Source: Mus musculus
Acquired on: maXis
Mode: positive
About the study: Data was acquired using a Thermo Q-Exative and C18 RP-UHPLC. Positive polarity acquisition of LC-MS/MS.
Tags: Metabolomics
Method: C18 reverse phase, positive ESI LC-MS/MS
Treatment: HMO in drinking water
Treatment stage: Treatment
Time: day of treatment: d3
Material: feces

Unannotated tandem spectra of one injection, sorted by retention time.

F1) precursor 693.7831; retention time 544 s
329.2444,"288" | 351.2593,"214" | 389.2444,"252" | 394.2216,"211" | 405.2549,"234" | 408.2338,"243" | 410.7279,"228" | 467.3221,"211" | 622.4203,"225" | 634.0850,"306" | 690.7579,"240" | 691.7283,"211" | 692.0908,"217" | 693.7784,"1000"

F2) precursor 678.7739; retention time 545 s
108.0845,"342" | 117.0933,"146" | 294.1364,"139" | 306.1556,"135" | 344.2140,"137" | 368.7081,"143" | 425.2533,"156" | 432.2570,"139" | 433.2456,"139" | 473.9724,"141" | 492.7961,"135" | 655.3705,"164" | 677.0510,"221" | 678.7715,"1000"

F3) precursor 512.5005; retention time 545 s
102.1016,"104" | 124.0881,"139" | 218.8823,"115" | 228.2294,"357" | 256.2609,"957" | 257.2641,"138" | 274.2734,"153" | 275.2775,"158" | 275.3006,"113" | 283.2617,"1000" | 284.2657,"162" | 300.0367,"122" | 311.2902,"306" | 512.4987,"833"

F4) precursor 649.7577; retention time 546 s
108.0890,"129" | 115.0732,"144" | 117.0914,"176" | 321.2363,"134" | 349.1847,"158" | 461.2743,"111" | 462.7559,"104" | 463.2863,"143" | 495.2832,"121" | 505.2921,"192" | 526.8324,"104" | 621.4033,"112" | 647.0566,"226" | 649.7540,"1000"

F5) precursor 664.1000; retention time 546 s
137.1178,"156" | 245.1678,"133" | 380.7213,"140" | 389.2547,"205" | 405.2650,"156" | 410.2561,"130" | 462.7773,"166" | 527.3051,"217" | 546.3614,"171" | 563.3737,"143" | 572.0460,"136" | 635.0700,"154" | 661.7415,"135" | 664.0922,"1000"

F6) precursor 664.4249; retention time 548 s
108.0839,"91" | 117.0922,"117" | 133.0874,"92" | 173.1261,"94" | 177.1104,"145" | 184.8888,"111" | 210.1091,"111" | 233.1804,"97" | 336.6816,"90" | 409.2763,"104" | 447.2830,"138" | 581.7120,"104" | 655.3834,"89" | 664.4276,"1000"

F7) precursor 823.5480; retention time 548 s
99.0813,"53" | 184.8860,"49" | 193.1091,"43" | 215.1439,"42" | 233.0074,"45" | 233.1705,"52" | 294.9329,"59" | 339.7270,"46" | 447.2873,"85" | 493.1728,"46" | 506.3243,"55" | 637.4044,"69" | 821.1758,"71" | 823.5479,"1000"

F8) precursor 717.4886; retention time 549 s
99.0767,"356" | 117.0881,"501" | 144.0738,"327" | 157.1171,"358" | 175.1299,"286" | 233.1718,"428" | 314.1980,"327" | 389.2439,"590" | 447.2820,"1000" | 505.3224,"493" | 563.3676,"639" | 619.3841,"358" | 621.4043,"312" | 679.4408,"649"

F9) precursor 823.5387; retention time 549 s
88.0428,"62" | 99.0803,"59" | 117.0911,"49" | 136.0611,"49" | 186.1136,"47" | 291.2218,"48" | 417.7253,"48" | 427.7102,"49" | 445.2715,"61" | 712.8234,"63" | 820.1732,"75" | 820.5139,"107" | 820.8539,"85" | 823.5396,"1000"

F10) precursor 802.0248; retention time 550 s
87.0397,"40" | 89.0562,"36" | 117.0862,"45" | 175.1268,"33" | 176.9715,"34" | 305.7737,"39" | 362.2134,"35" | 402.2228,"34" | 535.3373,"43" | 622.4025,"33" | 713.4509,"34" | 793.9156,"34" | 800.5125,"40" | 802.0248,"1000"

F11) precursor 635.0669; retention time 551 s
117.0870,"176" | 133.0820,"108" | 226.9438,"151" | 252.8642,"126" | 329.2414,"116" | 389.2432,"102" | 409.2573,"163" | 432.2379,"153" | 447.2572,"122" | 505.3051,"118" | 506.2939,"139" | 609.5353,"100" | 625.3685,"112" | 635.0656,"1000"

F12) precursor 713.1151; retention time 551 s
115.0730,"71" | 117.0877,"94" | 175.1294,"118" | 259.1620,"67" | 332.6799,"65" | 351.2429,"67" | 382.1699,"65" | 389.2252,"67" | 418.2384,"68" | 440.2680,"67" | 658.0823,"75" | 679.4183,"74" | 711.4156,"133" | 713.1139,"1000"

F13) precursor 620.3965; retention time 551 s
117.0875,"134" | 184.8841,"136" | 285.9442,"97" | 291.9292,"98" | 353.9500,"107" | 393.9581,"171" | 415.9593,"105" | 475.9797,"244" | 477.9718,"127" | 506.3228,"102" | 539.9953,"527" | 541.9994,"99" | 558.0046,"185" | 620.3907,"1000"

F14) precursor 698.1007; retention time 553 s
99.0745,"74" | 149.0201,"60" | 158.0919,"65" | 349.1700,"63" | 391.2180,"78" | 403.2425,"68" | 431.2738,"57" | 433.2163,"82" | 451.2350,"75" | 463.2698,"77" | 475.9146,"65" | 498.2935,"58" | 578.3239,"69" | 698.0993,"1000"

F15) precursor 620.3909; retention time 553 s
287.9467,"130" | 327.1973,"107" | 329.9539,"195" | 333.9418,"187" | 393.9550,"215" | 415.9524,"107" | 455.9719,"184" | 457.9720,"130" | 465.2555,"132" | 477.9774,"205" | 539.9904,"563" | 558.0001,"132" | 603.6821,"110" | 620.3867,"1000"

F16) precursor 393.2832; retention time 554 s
133.0983,"66" | 147.1135,"82" | 149.0181,"1000" | 149.0561,"64" | 150.0238,"205" | 167.0315,"66" | 189.1912,"81" | 194.0758,"63" | 225.0424,"63" | 228.0465,"65" | 239.0402,"70" | 303.2186,"82" | 391.2645,"179" | 393.2867,"185"

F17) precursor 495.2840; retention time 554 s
155.1186,"76" | 158.9575,"149" | 162.0603,"80" | 171.0103,"109" | 184.8848,"75" | 212.2366,"107" | 224.0891,"85" | 239.0494,"95" | 242.8402,"104" | 293.0451,"86" | 299.1098,"85" | 333.1347,"82" | 437.1783,"72" | 495.2840,"1000"

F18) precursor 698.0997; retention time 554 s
97.0642,"74" | 117.0891,"128" | 133.0800,"78" | 215.0813,"78" | 233.1674,"67" | 242.8465,"83" | 319.1663,"90" | 439.7130,"63" | 455.7615,"85" | 505.3189,"76" | 583.3000,"73" | 641.9208,"63" | 695.7585,"109" | 698.0937,"1000"

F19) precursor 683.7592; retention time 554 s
117.0868,"81" | 133.0812,"86" | 157.1150,"63" | 177.1052,"61" | 419.2444,"66" | 425.2524,"73" | 435.2283,"66" | 447.2746,"64" | 489.3026,"62" | 534.3145,"77" | 555.3378,"72" | 663.3992,"74" | 673.2544,"63" | 683.7568,"1000"

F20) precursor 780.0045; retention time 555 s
175.1263,"45" | 331.1995,"52" | 373.2214,"31" | 447.2761,"35" | 528.7589,"28" | 762.2260,"29" | 776.1342,"72" | 776.4755,"92" | 776.8109,"131" | 777.1454,"73" | 777.4788,"118" | 777.8062,"37" | 778.4874,"36" | 780.0047,"1000"

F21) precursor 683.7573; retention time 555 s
102.0645,"48" | 117.0883,"65" | 145.0805,"54" | 344.1894,"47" | 380.2300,"62" | 403.2246,"51" | 440.2569,"51" | 534.3246,"47" | 563.3660,"51" | 607.3679,"54" | 621.3825,"53" | 629.3990,"46" | 681.3995,"60" | 683.7586,"1000"

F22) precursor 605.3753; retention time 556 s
133.0889,"144" | 184.8791,"137" | 233.1660,"156" | 255.1464,"129" | 313.1872,"136" | 314.1779,"106" | 345.1969,"123" | 421.2180,"129" | 498.2692,"121" | 519.8101,"109" | 520.2906,"114" | 547.3365,"109" | 603.3810,"157" | 605.3767,"1000"

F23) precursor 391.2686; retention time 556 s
149.0187,"1000" | 149.0728,"90" | 149.0923,"86" | 150.0193,"82" | 151.0283,"76" | 165.1597,"85" | 167.0274,"158" | 232.0170,"79" | 281.1503,"82" | 299.2057,"87" | 347.2017,"85" | 389.2356,"316" | 389.3289,"78" | 391.2670,"162"

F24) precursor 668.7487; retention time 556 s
88.0453,"69" | 117.0875,"79" | 177.1037,"96" | 184.8859,"66" | 396.2338,"88" | 405.2369,"79" | 419.2444,"100" | 463.2736,"97" | 483.7979,"64" | 499.8680,"66" | 549.3440,"65" | 639.3674,"74" | 666.5954,"72" | 668.7504,"1000"

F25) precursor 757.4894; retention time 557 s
115.0695,"22" | 117.0867,"27" | 144.0753,"22" | 157.0946,"25" | 186.1180,"22" | 284.8054,"20" | 313.1875,"28" | 389.2387,"23" | 447.2846,"47" | 462.2647,"28" | 586.3244,"23" | 702.1264,"23" | 755.4291,"27" | 757.4909,"1000"

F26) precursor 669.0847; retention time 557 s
117.0854,"115" | 133.0796,"92" | 233.1627,"80" | 349.1661,"107" | 360.2076,"114" | 377.2004,"76" | 433.2541,"69" | 448.2458,"75" | 461.2685,"81" | 466.2702,"76" | 609.9027,"70" | 611.3412,"84" | 667.3743,"118" | 669.0834,"1000"

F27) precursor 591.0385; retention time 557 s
108.0833,"134" | 134.0814,"101" | 184.8816,"104" | 353.2167,"101" | 377.2004,"110" | 389.2343,"107" | 392.2467,"154" | 401.7288,"109" | 409.9666,"106" | 468.2829,"154" | 507.3019,"136" | 589.3586,"149" | 589.4009,"152" | 591.0335,"1000"

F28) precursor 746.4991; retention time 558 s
115.0687,"203" | 117.0876,"272" | 133.0798,"320" | 175.1258,"510" | 313.1831,"218" | 331.1965,"359" | 389.2357,"457" | 447.2753,"1000" | 448.2843,"244" | 505.3130,"609" | 563.3550,"373" | 621.3920,"298" | 679.4332,"346" | 737.4720,"317"

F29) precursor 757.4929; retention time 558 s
175.1242,"19" | 375.2048,"13" | 389.2353,"21" | 446.2632,"13" | 447.2755,"28" | 448.2729,"12" | 505.3163,"26" | 563.3543,"15" | 592.3591,"14" | 608.3448,"13" | 621.4008,"25" | 622.4066,"14" | 755.4254,"16" | 757.4924,"1000"

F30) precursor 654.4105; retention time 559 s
115.0705,"63" | 144.0746,"107" | 147.0944,"65" | 242.8390,"49" | 284.8121,"47" | 349.1705,"73" | 372.2301,"65" | 373.2137,"55" | 410.2379,"63" | 448.2812,"50" | 462.2698,"49" | 505.3158,"51" | 579.3246,"59" | 654.4111,"1000"
